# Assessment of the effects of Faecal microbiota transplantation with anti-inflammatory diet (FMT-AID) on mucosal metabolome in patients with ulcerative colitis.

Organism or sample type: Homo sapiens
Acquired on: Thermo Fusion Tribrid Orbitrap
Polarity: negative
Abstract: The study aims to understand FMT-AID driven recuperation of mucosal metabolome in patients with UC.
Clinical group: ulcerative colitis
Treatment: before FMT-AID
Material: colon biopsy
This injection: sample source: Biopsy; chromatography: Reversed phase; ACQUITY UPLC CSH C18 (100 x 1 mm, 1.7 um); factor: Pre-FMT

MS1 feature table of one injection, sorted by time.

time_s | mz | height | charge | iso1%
505 | 91.0014 | 3.2e4 | - | -
505 | 237.1134 | 2.1e4 | - | -
505 | 465.0007 | 1.4e4 | - | -
505 | 191.0351 | 1.2e4 | - | -
505 | 125.0970 | 1.1e4 | - | -
505 | 579.2816 | 7.8e3 | - | -
505 | 215.0926 | 6.9e3 | - | -
507 | 91.0048 | 7.6e4 | - | -
507 | 452.1500 | 2.5e4 | - | -
507 | 89.0254 | 1.6e4 | - | -
507 | 203.1290 | 1.4e4 | - | -
507 | 253.1084 | 1.1e4 | - | -
507 | 213.0744 | 7.9e3 | - | -
509 | 851.4089 | 1.0e5 | 2 | 111
509 | 171.1026 | 7.7e4 | - | -
509 | 814.3849 | 5.0e4 | 1 | 39
509 | 91.0130 | 4.5e4 | - | -
509 | 616.3356 | 3.2e4 | - | -
509 | 211.0976 | 2.3e4 | - | -
509 | 331.1302 | 2.1e4 | - | -
509 | 289.1295 | 1.7e4 | - | -
509 | 608.3098 | 1.4e4 | - | -
509 | 255.1141 | 1.2e4 | - | -
509 | 255.0877 | 1.1e4 | - | -
509 | 295.1190 | 1.1e4 | - | -
509 | 381.1072 | 9.9e3 | - | -
509 | 179.0714 | 8.2e3 | - | -
509 | 254.0496 | 8.1e3 | - | -
509 | 116.9421 | 7.3e3 | - | -
511 | 772.3378 | 1.1e5 | 1 | 37
511 | 267.0440 | 4.7e4 | - | -
511 | 90.9935 | 3.5e4 | - | -
511 | 560.3456 | 3.0e4 | - | -
511 | 243.1239 | 3.0e4 | - | -
511 | 231.0516 | 2.6e4 | - | -
511 | 375.1199 | 1.7e4 | - | -
511 | 89.0259 | 1.2e4 | - | -
511 | 222.0772 | 1.2e4 | - | -
511 | 794.3198 | 1.1e4 | - | -
511 | 202.0722 | 9.9e3 | - | -
511 | 211.9181 | 8.1e3 | - | -
511 | 130.9470 | 7.9e3 | - | -
511 | 174.9603 | 7.2e3 | - | -
511 | 90.9081 | 6.1e3 | - | -
512 | 202.9971 | 5.4e4 | 2 | 19
512 | 317.1508 | 1.2e4 | - | -
512 | 130.9288 | 1.1e4 | - | -
512 | 177.0556 | 1.1e4 | - | -
512 | 162.0559 | 8.9e3 | - | -
512 | 246.0624 | 7.8e3 | - | -
512 | 257.0069 | 6.7e3 | - | -
512 | 112.0402 | 6.6e3 | - | -
512 | 142.9289 | 6.0e3 | - | -
514 | 289.1659 | 4.4e4 | - | -
514 | 266.0362 | 3.2e4 | 2 | 32
514 | 267.1240 | 2.8e4 | - | -
514 | 244.9716 | 1.8e4 | - | -
514 | 385.6652 | 1.6e4 | - | -
514 | 266.0181 | 1.6e4 | - | -
514 | 100.9346 | 8.5e3 | - | -
514 | 237.0617 | 8.5e3 | - | -
514 | 351.1128 | 7.5e3 | - | -
514 | 208.9215 | 6.8e3 | - | -
514 | 257.9138 | 6.2e3 | - | -
516 | 199.0976 | 5.9e4 | - | -
516 | 694.1735 | 5.0e4 | 1 | 43
516 | 157.0117 | 4.6e4 | - | -
516 | 185.0819 | 3.8e4 | - | -
516 | 360.2394 | 2.2e4 | - | -
516 | 116.9304 | 1.1e4 | - | -
516 | 455.0977 | 8.1e3 | - | -
516 | 166.9941 | 7.0e3 | - | -
516 | 225.8974 | 5.7e3 | - | -
518 | 469.2670 | 5.5e4 | - | -
518 | 642.2971 | 4.5e4 | - | -
518 | 716.3632 | 4.1e4 | 1 | 40
518 | 172.9914 | 3.2e4 | - | -
518 | 273.1346 | 2.1e4 | - | -
518 | 671.3087 | 2.1e4 | - | -
518 | 155.0713 | 1.4e4 | - | -
518 | 299.9244 | 9.9e3 | - | -
518 | 286.9699 | 9.5e3 | - | -
518 | 582.8810 | 8.7e3 | - | -
518 | 99.0450 | 7.1e3 | - | -
518 | 271.9294 | 7.0e3 | - | -
518 | 526.8495 | 6.8e3 | - | -
520 | 364.1252 | 3.3e4 | - | -
520 | 154.9740 | 2.9e4 | - | -
520 | 508.8766 | 1.8e4 | - | -
520 | 267.5458 | 1.7e4 | - | -
520 | 319.1666 | 1.4e4 | - | -
520 | 174.0020 | 1.3e4 | - | -
520 | 268.9548 | 9.4e3 | - | -
520 | 236.0256 | 9.1e3 | - | -
520 | 436.8775 | 8.0e3 | - | -
520 | 252.0387 | 7.0e3 | - | -
521 | 129.9756 | 6.8e4 | - | -
521 | 152.0352 | 4.8e4 | - | -
521 | 173.9261 | 3.1e4 | - | -
521 | 739.3501 | 2.0e4 | - | -
521 | 579.2539 | 1.7e4 | - | -
521 | 300.9023 | 1.5e4 | - | -
521 | 243.9470 | 1.3e4 | - | -
521 | 241.1083 | 1.3e4 | - | -
521 | 160.9766 | 1.3e4 | - | -
521 | 397.0614 | 1.1e4 | - | -
521 | 259.9339 | 9.9e3 | - | -
521 | 167.0713 | 8.7e3 | - | -
521 | 205.0871 | 7.8e3 | - | -
521 | 178.9573 | 7.5e3 | - | -
521 | 208.0544 | 6.7e3 | - | -
521 | 246.5768 | 5.4e3 | - | -
523 | 258.1712 | 8.7e4 | - | -
523 | 178.0509 | 4.2e4 | - | -
523 | 227.0900 | 3.5e4 | - | -
523 | 362.2187 | 3.1e4 | - | -
523 | 239.0927 | 2.2e4 | - | -
523 | 245.1396 | 1.8e4 | - | -
523 | 283.1189 | 1.4e4 | - | -
523 | 125.0355 | 1.2e4 | - | -
523 | 134.0610 | 1.0e4 | - | -
523 | 102.9486 | 1.0e4 | - | -
523 | 311.9346 | 1.0e4 | - | -
523 | 181.0636 | 9.2e3 | - | -
523 | 259.0102 | 8.3e3 | - | -
523 | 241.0390 | 7.7e3 | - | -
523 | 71.0136 | 7.5e3 | - | -
523 | 134.9217 | 7.5e3 | - | -
523 | 130.9603 | 6.9e3 | - | -
523 | 118.0508 | 6.1e3 | - | -
525 | 454.2213 | 6.7e4 | - | -
525 | 171.0121 | 4.8e4 | - | -
525 | 243.0334 | 2.6e4 | - | -
525 | 223.0965 | 2.3e4 | - | -
525 | 294.9538 | 1.9e4 | - | -
525 | 299.9193 | 1.6e4 | - | -
525 | 320.8865 | 1.3e4 | - | -
525 | 232.9319 | 1.2e4 | - | -
525 | 187.0400 | 1.1e4 | - | -
525 | 453.2719 | 1.1e4 | - | -
525 | 130.9285 | 1.0e4 | - | -
525 | 315.1275 | 8.3e3 | - | -
525 | 456.8616 | 7.9e3 | - | -
525 | 257.9191 | 7.3e3 | - | -
525 | 174.9813 | 6.7e3 | - | -
525 | 100.9445 | 6.6e3 | - | -
525 | 115.9342 | 6.6e3 | - | -
527 | 140.9860 | 6.5e4 | - | -
527 | 163.0400 | 6.1e4 | - | -
527 | 322.1145 | 3.0e4 | - | -
527 | 440.8891 | 2.6e4 | - | -
527 | 246.0750 | 2.3e4 | - | -
527 | 343.2128 | 2.1e4 | - | -
527 | 349.9068 | 1.4e4 | - | -
527 | 207.0662 | 1.4e4 | - | -
527 | 253.9188 | 1.4e4 | - | -
527 | 213.9639 | 1.1e4 | - | -
527 | 408.0840 | 1.0e4 | - | -
527 | 222.9503 | 7.3e3 | - | -
527 | 118.9924 | 6.3e3 | - | -
528 | 146.9385 | 4.2e4 | - | -
528 | 232.5611 | 2.9e4 | - | -
528 | 927.9983 | 2.6e4 | 2 | 87
528 | 148.9187 | 2.4e4 | - | -
528 | 232.0003 | 1.9e4 | - | -
528 | 322.8869 | 1.8e4 | - | -
528 | 232.9148 | 1.7e4 | - | -
528 | 528.7673 | 1.4e4 | - | -
528 | 233.0573 | 1.3e4 | - | -
528 | 289.1559 | 1.3e4 | - | -
528 | 218.9723 | 1.1e4 | - | -
528 | 409.2235 | 9.9e3 | - | -
528 | 251.0309 | 9.3e3 | - | -
528 | 246.9366 | 9.3e3 | - | -
528 | 266.9193 | 9.3e3 | - | -
528 | 253.1447 | 9.2e3 | - | -
528 | 324.8825 | 7.8e3 | - | -
528 | 386.2268 | 7.4e3 | - | -
528 | 88.0039 | 7.1e3 | - | -
530 | 190.9284 | 1.0e5 | - | -
530 | 304.9142 | 5.1e4 | - | -
530 | 265.1083 | 2.2e4 | - | -
530 | 257.1661 | 1.1e4 | - | -
530 | 200.9864 | 8.1e3 | - | -
530 | 271.1553 | 7.2e3 | - | -
530 | 225.0170 | 6.9e3 | - | -
530 | 203.0866 | 6.8e3 | - | -
530 | 427.2338 | 6.4e3 | - | -
532 | 213.1133 | 3.9e4 | - | -
532 | 387.2391 | 3.7e4 | 1 | 25
532 | 372.9016 | 3.4e4 | - | -
532 | 189.9316 | 2.4e4 | - | -
532 | 389.2548 | 1.5e4 | - | -
532 | 368.8898 | 1.2e4 | - | -
532 | 458.8618 | 1.1e4 | - | -
532 | 255.1240 | 9.6e3 | - | -
532 | 371.9012 | 8.0e3 | - | -
532 | 420.9067 | 7.5e3 | - | -
532 | 116.9315 | 6.8e3 | - | -
532 | 224.9994 | 5.7e3 | - | -
